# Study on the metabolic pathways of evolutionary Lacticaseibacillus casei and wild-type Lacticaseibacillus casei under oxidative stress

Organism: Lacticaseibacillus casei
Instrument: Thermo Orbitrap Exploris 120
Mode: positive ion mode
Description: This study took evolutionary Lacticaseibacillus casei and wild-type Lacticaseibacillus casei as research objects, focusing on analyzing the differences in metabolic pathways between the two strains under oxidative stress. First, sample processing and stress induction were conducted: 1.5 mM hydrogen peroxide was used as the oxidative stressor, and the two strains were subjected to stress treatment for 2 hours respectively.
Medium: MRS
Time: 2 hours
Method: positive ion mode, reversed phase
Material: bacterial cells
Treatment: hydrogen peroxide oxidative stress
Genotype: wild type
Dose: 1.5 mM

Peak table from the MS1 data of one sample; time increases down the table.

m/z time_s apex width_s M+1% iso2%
749.3817 231 3.4e6 1 46 -
607.3379 231 3.3e6 3 63 -
483.6347 231 3.3e6 2 - -
81.1042 231 2.8e6 2 - -
422.2857 231 2.5e6 1 - -
82.1059 231 2.5e6 2 - -
629.3552 231 2.2e6 2 - -
545.8375 231 1.9e6 2 - -
747.8790 231 1.9e6 1 124 -
755.4356 231 1.9e6 2 - -
488.6107 231 1.8e6 2 - -
238.1072 231 3.6e6 2 - -
692.7424 231 3.1e6 3 82 -
631.8186 231 3.1e6 2 84 -
637.8690 231 3.1e6 3 100 -
882.5275 231 2.9e6 3 52 -
511.3273 232 1.2e7 2 50 -
502.8141 232 1.0e7 3 39 -
553.3387 232 9.6e6 2 46 -
544.8247 232 8.7e6 2 - -
82.6042 232 3.8e6 3 - -
722.0935 232 3.2e6 3 - -
84.4961 232 3.0e6 3 - -
514.6371 232 2.7e6 2 78 -
82.6600 232 2.7e6 3 - -
775.9759 232 2.5e6 2 - -
84.5518 232 2.5e6 2 - -
71.1533 232 2.4e6 2 - -
651.3678 232 2.4e6 2 - -
83.5502 232 2.1e6 2 - -
540.3752 232 1.9e6 1 - -
494.3025 232 1.2e7 3 53 -
536.3114 232 1.0e7 2 49 -
762.9390 232 8.3e6 3 104 -
507.3099 232 7.7e6 2 98 -
512.9855 232 6.6e6 3 84 -
659.8819 232 3.7e6 3 78 -
736.7682 232 3.6e6 3 120 -
742.4355 232 2.1e6 4 - -
636.4178 232 2.1e6 2 - -
676.7238 232 2.0e6 2 112 -
455.2667 232 8.8e6 2 39 -
430.2827 232 7.0e6 2 34 -
421.7699 232 6.8e6 2 - -
722.7630 232 2.6e6 2 - -
754.4250 232 2.4e6 2 - -
85.0501 232 2.4e6 2 - -
926.5532 232 2.3e6 1 - -
524.8271 233 7.7e6 2 - -
521.9852 233 7.7e6 3 92 -
413.2566 233 6.9e6 2 61 -
463.7800 233 6.0e6 2 36 -
558.3258 233 5.3e6 3 62 -
498.3099 233 3.6e6 4 - -
529.3125 233 3.3e6 3 75 -
691.3991 233 3.0e6 4 73 -
86.9420 233 2.1e6 2 - -
73.5992 233 2.0e6 2 - -
527.6608 233 1.3e7 3 57 -
533.3405 233 7.4e6 3 55 -
784.9521 233 7.4e6 3 80 -
559.3316 233 6.9e6 3 - -
581.3438 233 5.9e6 2 62 -
842.5317 233 4.3e6 2 - -
566.8379 233 3.9e6 3 - -
543.9884 233 3.0e6 3 - -
766.1194 233 2.9e6 3 63 -
720.7497 233 2.5e6 3 71 -
766.7889 233 2.5e6 3 73 -
776.4371 233 2.0e6 1 117 -
806.9652 233 5.0e6 3 100 -
516.8160 233 4.1e6 3 94 -
681.8947 233 3.9e6 3 100 -
589.8591 233 3.0e6 1 - -
781.1300 233 3.0e6 2 - -
422.2708 233 2.9e6 2 - -
559.8334 233 2.3e6 3 - -
829.9820 233 2.0e6 2 - -
456.6045 233 2.0e6 3 - -
536.6608 233 1.0e7 3 75 -
542.3364 233 1.0e7 3 106 -
477.2790 233 5.3e6 2 46 -
452.2960 233 4.8e6 2 53 -
546.8405 233 4.5e6 2 - -
703.9083 233 3.9e6 2 90 -
597.3652 233 3.6e6 2 - -
580.3379 233 2.8e6 2 - -
598.3732 233 2.7e6 3 - -
392.7485 233 1.8e6 5 - -
557.0118 234 1.4e7 3 78 -
555.3539 234 6.1e6 2 59 -
443.7834 234 4.8e6 2 33 -
435.2701 234 4.7e6 3 49 -
485.7934 234 4.6e6 2 - -
558.6637 234 3.6e6 3 94 -
582.2192 234 2.9e6 2 - -
810.8161 234 1.8e6 2 - -
560.3368 234 1.4e7 3 69 -
817.9874 234 1.2e7 3 94 -
551.3363 234 8.9e6 3 86 -
603.3586 234 6.4e6 3 46 -
725.9213 234 5.0e6 3 104 -
538.3299 234 4.9e6 3 61 -
620.3865 234 4.4e6 3 - -
828.9786 234 4.3e6 3 95 -
573.3389 234 3.2e6 3 89 -
795.4710 234 3.0e6 4 108 -
780.7946 234 2.5e6 2 - -
465.2856 234 2.1e6 7 - -
476.9553 234 1.9e6 2 - -
588.8511 234 1.9e6 2 - -
831.4876 234 1.3e7 2 79 -
840.0007 234 9.1e6 2 86 -
577.3668 234 5.8e6 3 64 -
862.0138 234 4.3e6 3 124 -
471.2798 234 4.3e6 3 75 -
457.2838 234 3.3e6 2 61 -
502.9820 234 3.1e6 3 - -
499.2930 234 2.9e6 2 - -
560.8421 234 2.6e6 2 - -
850.9913 234 2.5e6 3 125 -
544.3227 234 2.4e6 3 - -
726.7656 234 1.9e6 1 - -
566.0116 234 7.8e6 3 90 -
485.9555 234 7.1e6 3 89 -
568.8539 234 4.5e6 2 - -
491.6309 234 4.2e6 2 55 -
642.4007 234 4.1e6 3 99 -
474.3092 234 4.1e6 2 42 -
465.7964 234 2.9e6 2 - -
810.1454 234 2.3e6 3 - -
873.0042 234 2.0e6 3 115 -
586.3628 235 1.4e7 3 70 -
870.5270 235 1.4e7 3 86 -
853.5006 235 7.7e6 3 62 -
284.1393 235 7.6e6 2 22 -
747.9341 235 4.2e6 3 93 -
620.8880 235 3.3e6 4 - -
507.8065 235 2.9e6 2 - -
612.3741 235 2.1e6 2 - -
825.1565 235 1.8e6 1 - -
575.0117 235 8.6e6 3 96 -
500.6310 235 8.3e6 3 77 -
625.3707 235 6.0e6 3 67 -
580.6870 235 5.8e6 3 102 -
506.3064 235 5.2e6 3 58 -
769.9473 235 3.2e6 3 106 -
633.8794 235 2.9e6 3 - -
588.0143 235 2.8e6 3 69 -
602.6894 235 2.8e6 2 91 -
512.3160 235 2.4e6 3 - -
599.6898 235 2.0e6 3 - -
590.8662 235 2.0e6 3 - -
602.0414 235 1.9e6 2 - -
601.0381 235 1.1e7 3 99 -
758.9563 235 8.4e6 3 110 -
589.6874 235 6.5e6 3 95 -
889.4822 235 6.5e6 3 51 -
647.3851 235 6.2e6 3 47 -
664.4127 235 6.2e6 3 70 -
599.3807 235 4.9e6 2 42 -
595.3627 235 4.1e6 3 124 -
517.6576 235 3.8e6 3 83 -
875.5143 235 3.4e6 3 107 -
582.3553 235 3.0e6 2 61 -
884.0268 235 2.9e6 2 114 -
791.9600 235 2.3e6 3 92 -
605.0314 235 2.1e6 3 - -
487.8083 235 1.9e6 3 81 -
598.6869 236 1.0e7 3 74 -
772.4565 236 9.7e6 3 67 -
515.3064 236 9.1e6 3 78 -
892.5405 236 7.7e6 3 87 -
604.3634 236 6.4e6 3 - -
780.9692 236 5.7e6 2 93 -
914.5533 236 4.8e6 3 101 -
520.9819 236 4.0e6 3 87 -
496.3219 236 2.9e6 2 40 -
519.3089 236 2.0e6 2 - -
906.5473 236 2.0e6 3 - -
533.9849 236 1.9e6 3 - -
186.9562 236 1.9e6 54 - -
617.3649 236 1.9e6 3 93 -
621.3931 236 3.4e6 3 57 -
655.8925 236 2.9e6 3 81 -
526.6574 236 2.5e6 2 68 -
936.5663 236 2.4e6 3 104 -
678.4097 236 2.4e6 2 - -
511.9819 236 2.2e6 3 - -
634.3843 236 2.2e6 4 - -
615.7135 236 7.1e6 3 97 -
532.3327 236 5.6e6 3 78 -
669.3976 236 5.3e6 3 57 -
613.3601 236 5.2e6 3 107 -
794.4689 236 5.2e6 3 76 -
535.6574 236 4.2e6 3 77 -
610.0378 236 3.9e6 3 83 -
619.0379 236 3.0e6 3 118 -
897.5273 236 2.0e6 3 92 -
518.3353 236 1.9e6 2 50 -
